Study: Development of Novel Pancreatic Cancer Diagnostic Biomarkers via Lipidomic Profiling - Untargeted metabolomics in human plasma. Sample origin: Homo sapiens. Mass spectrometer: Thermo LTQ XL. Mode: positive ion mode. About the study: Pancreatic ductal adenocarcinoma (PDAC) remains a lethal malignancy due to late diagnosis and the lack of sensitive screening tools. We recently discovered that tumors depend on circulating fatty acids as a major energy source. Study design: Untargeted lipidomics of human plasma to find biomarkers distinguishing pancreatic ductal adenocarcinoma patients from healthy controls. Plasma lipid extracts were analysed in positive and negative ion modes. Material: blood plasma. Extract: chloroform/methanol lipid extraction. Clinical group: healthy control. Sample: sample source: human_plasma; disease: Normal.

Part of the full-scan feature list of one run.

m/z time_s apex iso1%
281.171 233 4.6e5 -
316.319 233 8.7e5 -
315.252 233 4.3e5 -
275.257 234 3.5e5 -
518.319 235 1.5e6 -
546.352 235 5.9e5 -
115.229 238 3.8e5 -
496.337 239 3.1e7 26
519.322 239 3.6e5 -
454.290 240 4.4e5 -
195.035 242 4.1e5 -
313.272 242 3.3e5 -
242.246 243 8.6e5 -
522.352 243 1.1e7 29
544.335 245 1.3e6 -
372.309 246 7.7e5 -
214.252 247 1.1e6 -
281.171 247 6.3e5 -
480.342 249 3.4e6 26
256.262 250 1.2e7 17
325.308 250 2.7e6 -
343.319 250 1.7e6 -
365.301 250 1.2e6 -
278.244 250 1.2e6 -
510.353 252 1.9e6 -
353.265 254 1.5e6 -
331.282 254 9.2e5 -
348.309 254 8.9e5 -
482.358 254 3.3e6 -
282.278 255 8.6e6 18
269.225 255 2.1e6 -
304.260 255 1.0e6 -
228.231 255 1.8e7 15
346.272 258 4.1e6 -
351.227 258 1.3e6 -
508.373 258 1.3e6 -
348.309 258 9.2e5 -
331.282 258 9.2e5 -
104.114 260 5.5e5 -
230.247 261 2.8e6 -
316.319 261 8.2e5 -
281.171 261 5.5e5 -
283.273 261 3.0e6 -
546.350 263 4.6e6 25
524.368 264 1.4e7 29
482.321 267 5.1e5 -
318.314 268 9.1e5 -
281.171 268 4.6e5 -
260.192 268 4.3e5 -
316.319 269 1.0e6 -
300.288 270 6.2e5 -
325.308 270 4.0e5 -
242.246 270 4.0e6 16
228.194 271 7.0e5 -
270.278 271 9.1e6 18
334.309 273 4.9e5 -
371.313 275 5.0e5 -
281.171 275 3.6e5 -
306.275 277 7.2e6 20
284.293 277 1.2e7 19
413.264 278 7.4e6 24
149.022 278 1.6e6 -
279.158 278 1.1e6 -
391.282 279 2.4e7 26
473.315 281 1.8e6 -
310.309 281 1.4e7 22
332.291 281 5.4e6 -
381.296 281 2.2e6 -
371.314 282 4.0e6 -
376.340 282 1.6e6 -
359.314 282 1.2e6 -
312.325 283 2.6e6 -
256.262 285 3.5e7 17
284.293 286 5.2e5 -
122.125 288 1.0e6 -
336.324 289 1.5e6 22
282.277 289 2.1e5 -
311.304 289 1.7e6 21
199.168 290 2.7e5 -
219.173 290 2.7e5 -
388.340 290 2.3e5 -
325.308 293 5.3e5 -
324.325 295 4.8e5 -
185.116 295 2.1e5 -
371.314 296 3.4e5 -
230.247 296 4.5e5 -
326.340 297 3.3e5 -
338.340 298 2.7e5 -
270.278 299 8.8e6 19
419.314 300 5.0e5 -
298.309 300 1.6e7 21
320.291 300 1.6e6 -
281.171 301 5.7e5 -
312.325 302 1.1e6 -
282.278 303 7.3e5 -
135.101 304 5.1e5 -
195.035 304 4.4e5 -
209.051 304 3.5e5 -
360.322 306 9.8e6 22
675.673 308 1.4e6 -
338.340 308 3.1e7 24
323.233 308 1.7e6 -
98.983 308 1.1e6 -
435.358 309 1.9e7 26
457.339 309 2.4e6 -
340.355 313 4.7e6 23
362.337 313 2.1e6 -
379.316 314 7.6e5 -
284.293 315 4.6e7 21
424.340 315 9.9e5 -
368.387 316 4.5e5 -
673.525 317 4.8e5 -
298.309 319 1.9e6 22
338.340 320 2.7e5 -
466.532 327 6.8e5 33
281.171 327 5.6e5 -
209.051 327 5.2e5 -
195.035 327 5.1e5 -
135.101 327 5.0e5 -
260.192 327 4.3e5 -
244.262 327 3.9e5 -
157.083 327 2.5e5 -
149.116 327 2.1e5 -
230.247 328 2.6e5 -
308.293 329 8.4e5 -
372.291 329 4.8e5 -
391.282 329 3.5e5 -
185.116 329 2.4e5 -
298.309 332 9.4e5 -
312.324 333 7.1e5 -
429.370 334 2.0e6 30
469.363 334 2.9e5 -
396.418 336 1.2e6 26
340.355 337 1.3e6 22
366.371 338 9.9e5 -
531.405 338 5.3e5 -
326.340 338 4.4e5 -
697.522 341 1.5e5 -
675.540 342 2.5e6 39
199.168 342 1.6e5 -
322.309 345 2.2e5 -
701.556 348 2.0e6 40
312.325 348 4.8e5 -
396.418 350 3.5e5 -
780.549 352 1.3e5 -
143.045 353 1.3e5 -
442.351 354 5.1e5 -
83.046 354 1.7e5 -
185.109 354 1.5e5 -
149.116 355 1.7e5 -
199.168 356 1.5e5 -
730.534 358 4.0e5 44
689.555 359 7.0e5 33
185.109 359 1.3e5 -
121.121 361 1.1e7 -
104.114 361 3.5e5 -
185.092 361 1.6e5 -
756.550 362 3.0e5 -
242.283 362 1.0e5 -
780.550 366 7.1e5 45
281.171 369 9.2e4 -
782.567 371 5.0e5 48
424.449 371 2.9e5 -
757.553 371 9.8e4 -
400.340 374 9.2e4 -
663.450 375 3.9e5 43
703.571 376 2.5e6 40
62.067 377 6.6e4 -
806.565 381 5.3e5 48
185.116 382 7.4e4 -
199.168 383 6.3e4 -
732.549 384 1.6e5 -
729.587 384 1.4e5 -
431.386 384 1.0e5 -
782.567 387 8.9e5 46
808.581 390 6.4e4 -
758.566 394 1.3e6 45
242.283 401 4.1e5 -
209.050 401 2.4e5 -
185.092 402 1.9e5 -
195.035 402 1.7e5 -
143.045 402 1.3e5 -
379.352 402 1.4e6 21
808.581 404 1.4e5 -
429.370 404 1.1e5 -
784.581 410 1.2e6 49
452.480 410 3.4e5 -
792.586 410 2.2e5 -
83.046 410 1.7e5 -
281.171 410 1.5e5 -
369.349 413 7.8e5 25
810.597 413 2.8e5 -
742.570 413 1.2e6 46
768.587 415 1.2e6 46
772.581 415 3.0e5 -
426.355 417 3.0e5 -
281.170 417 2.3e5 -
258.278 417 1.5e6 17
794.601 417 3.6e5 48
209.050 418 2.6e5 -
731.602 419 2.4e5 44
195.035 419 1.8e5 -
834.597 421 1.3e5 -
734.565 421 1.2e5 -
760.582 425 8.0e5 44
811.600 431 1.7e5 -
810.596 433 3.3e5 -
115.014 434 8.1e4 -
281.171 434 8.0e4 -
787.600 441 3.3e5 -
786.597 442 6.7e5 -
788.603 442 8.7e4 -
185.092 447 3.4e5 -
143.045 447 2.1e5 -
83.046 448 2.9e5 -
258.278 450 1.4e6 19
281.171 450 4.3e5 -
157.082 450 2.6e5 -
171.098 450 1.3e5 -
812.614 455 3.4e5 56
480.512 463 1.1e6 33
746.603 463 1.7e5 -
185.098 466 1.7e5 -
276.215 466 1.4e5 -
391.282 467 1.4e5 -
185.109 468 1.3e5 -
199.168 468 1.1e5 -
796.618 469 1.8e5 -
149.116 469 1.5e5 -
759.633 472 3.8e5 49
421.399 473 1.6e5 -
185.092 474 7.2e5 -
115.014 474 2.2e5 -
143.045 475 4.5e5 -
100.998 475 1.7e5 -
157.078 476 1.8e5 -
83.046 477 2.0e5 -
788.612 479 3.7e5 50
785.650 486 1.9e5 -
811.665 490 4.3e5 54
494.527 492 1.2e5 -
259.280 496 1.7e5 -
157.082 497 3.1e5 -
258.278 500 9.7e5 -
773.650 507 3.3e5 49
369.350 507 2.6e5 -
391.282 512 2.5e5 -
647.455 514 5.5e5 46
195.035 515 3.4e5 -
260.192 515 3.2e5 -
799.665 515 4.9e5 54
185.092 516 7.3e5 -
157.082 521 3.8e5 -
369.350 522 3.2e5 -
508.543 523 1.5e6 37
281.171 524 8.4e5 -
466.496 529 2.8e5 -
272.293 529 4.7e5 -
276.215 529 1.7e5 -
104.114 532 1.6e5 -
813.681 537 4.1e5 45
787.665 537 3.4e5 50
157.061 548 2.3e5 -
100.998 548 2.0e5 -
272.293 549 1.3e5 -
115.014 550 2.4e5 -
171.098 550 1.6e5 -
463.445 559 4.6e5 -
104.114 559 1.6e5 -
272.293 568 1.7e5 -
276.215 569 1.7e5 -
391.282 572 2.4e5 -
149.116 572 1.3e5 -
801.681 578 3.4e5 -
100.998 579 2.6e5 -
115.014 580 3.2e5 -
157.061 580 2.9e5 -
171.098 590 2.0e5 -
536.573 600 6.3e5 -
270.314 602 2.9e6 20
494.528 611 3.3e5 -
286.309 614 7.9e6 19
494.564 616 5.3e5 -
157.061 617 2.6e5 -
100.998 618 2.3e5 -
815.696 627 4.2e5 48
157.061 634 2.5e5 -
650.642 642 3.6e5 -
672.622 642 3.0e5 -
260.192 649 2.8e5 -
158.963 649 2.7e5 -
158.963 708 3.0e5 -
226.950 709 3.5e5 -
258.278 717 8.6e5 -
522.558 717 6.0e5 -
260.192 717 2.4e5 -
544.540 718 2.5e5 -
260.192 726 2.6e5 -
209.051 735 9.4e5 -
874.782 739 2.4e5 -
879.737 743 2.1e5 -
367.334 756 2.0e5 -
369.350 782 3.6e5 -
690.615 784 2.4e5 -
695.571 789 2.2e5 -
90.976 796 3.1e5 -
171.098 801 3.0e5 -
282.174 815 2.3e5 -
369.350 820 2.5e5 -
369.350 840 2.8e5 -
533.524 851 7.8e5 31
410.469 851 2.7e5 -
572.571 852 2.4e5 -
550.589 854 3.5e5 -
260.192 870 2.1e5 -
282.174 880 2.5e5 -
260.192 889 2.1e5 -
369.349 903 6.5e5 -
260.192 922 2.0e5 -
671.571 936 3.6e5 -
282.174 939 2.6e5 -
413.264 945 2.1e5 -
226.950 945 6.7e5 -
353.264 949 1.8e5 -
157.061 954 3.7e5 -
353.264 961 1.9e5 -
413.264 965 1.9e5 -
185.092 972 1.3e6 -
100.998 973 3.4e5 -
143.045 980 8.7e5 -
309.202 981 2.2e5 -
115.014 989 4.2e5 -
522.594 999 2.0e5 -
881.753 1007 2.0e5 -
260.192 1031 2.3e5 -
195.035 1035 6.3e5 -
438.501 1035 4.1e5 -
90.976 1054 2.8e6 -
294.937 1054 8.8e5 -
157.083 1054 1.0e6 -
226.950 1055 4.2e6 -
158.963 1055 3.2e6 -
362.924 1055 7.1e5 -
83.046 1055 4.9e6 -
220.933 1061 5.0e5 -
205.074 1067 1.9e7 8
145.016 1067 1.5e7 -
191.022 1067 2.9e6 -
129.039 1067 2.3e6 -
177.042 1067 1.8e6 -
274.974 1067 1.5e6 -
189.096 1068 1.1e7 11
161.065 1068 1.9e6 -
163.027 1068 9.4e5 -
121.121 1072 3.0e7 -
121.121 1079 3.6e7 -
195.035 1087 4.2e5 -
199.168 1109 3.0e5 -
103.111 1112 1.9e7 -
199.168 1116 3.5e5 -
199.168 1134 2.9e5 -
121.121 1135 3.9e7 -
152.946 1136 3.1e5 -
191.022 1143 4.1e5 -
152.946 1145 3.4e5 -
121.121 1149 3.6e7 -
199.168 1155 3.4e5 -
199.168 1163 3.5e5 -
185.116 1168 4.0e5 -
152.946 1173 3.2e5 -
121.121 1178 4.0e7 -
152.946 1185 3.3e5 -
121.121 1186 3.5e7 -
191.022 1186 3.6e5 -
121.121 1189 3.6e7 -
121.121 1194 4.0e7 -
152.946 1197 3.5e5 -
